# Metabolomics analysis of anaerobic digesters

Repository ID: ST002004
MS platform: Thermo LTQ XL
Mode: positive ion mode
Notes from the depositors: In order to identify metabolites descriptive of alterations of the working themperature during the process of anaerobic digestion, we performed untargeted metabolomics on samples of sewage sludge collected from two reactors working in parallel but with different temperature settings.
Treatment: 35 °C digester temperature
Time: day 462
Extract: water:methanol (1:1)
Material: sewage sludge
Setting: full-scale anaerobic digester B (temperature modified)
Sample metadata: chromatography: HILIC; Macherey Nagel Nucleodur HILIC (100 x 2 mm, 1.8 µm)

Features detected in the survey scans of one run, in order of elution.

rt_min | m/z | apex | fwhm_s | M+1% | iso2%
10.45 | 347.032 | 1.2e5 | 11 | - | -
10.45 | 180.978 | 6.6e4 | 11 | - | -
10.45 | 122.964 | 1.4e4 | 6 | - | -
10.47 | 543.150 | 5.2e4 | 8 | - | -
10.48 | 262.085 | 2.1e4 | 10 | - | -
10.50 | 332.074 | 3.6e4 | 6 | - | -
10.50 | 625.154 | 3.0e4 | 5 | - | -
10.50 | 134.018 | 2.8e4 | 11 | - | -
10.50 | 239.095 | 2.7e4 | 10 | - | -
10.50 | 707.157 | 2.2e4 | 5 | - | -
10.51 | 447.076 | 3.8e5 | 9 | 13 | -
10.51 | 529.078 | 1.7e5 | 11 | 14 | -
10.51 | 611.082 | 8.5e4 | 14 | - | -
10.51 | 104.976 | 6.0e4 | 5 | - | -
10.51 | 775.091 | 1.9e4 | 4 | - | -
10.51 | 419.276 | 1.6e4 | 10 | - | -
10.53 | 261.093 | 7.9e4 | 9 | - | -
10.53 | 186.985 | 6.1e4 | 20 | - | -
10.53 | 146.093 | 3.2e4 | 9 | - | -
10.53 | 283.047 | 2.3e4 | 7 | - | -
10.53 | 414.077 | 2.0e4 | 10 | - | -
10.53 | 93.808 | 1.5e4 | 3 | - | -
10.54 | 105.007 | 8.9e4 | 4 | - | -
10.54 | 268.989 | 5.3e4 | 7 | - | -
10.54 | 374.963 | 1.6e4 | 7 | - | -
10.56 | 104.976 | 9.7e4 | 9 | - | -
10.56 | 105.023 | 7.6e4 | 8 | - | -
10.56 | 104.982 | 4.3e4 | 8 | - | -
10.56 | 104.982 | 3.9e4 | 13 | - | -
10.57 | 693.086 | 3.7e4 | 16 | - | -
10.59 | 164.110 | 2.3e5 | 16 | - | -
10.59 | 268.990 | 9.3e4 | 4 | - | -
10.59 | 369.014 | 6.9e4 | 13 | - | -
10.59 | 268.977 | 3.9e4 | 7 | - | -
10.59 | 186.980 | 3.6e4 | 10 | - | -
10.59 | 187.009 | 3.5e4 | 23 | - | -
10.60 | 66.150 | 2.4e4 | 54 | - | -
10.61 | 658.092 | 2.4e4 | 11 | - | -
10.63 | 516.011 | 1.1e5 | 18 | - | -
10.63 | 598.013 | 6.1e4 | 18 | - | -
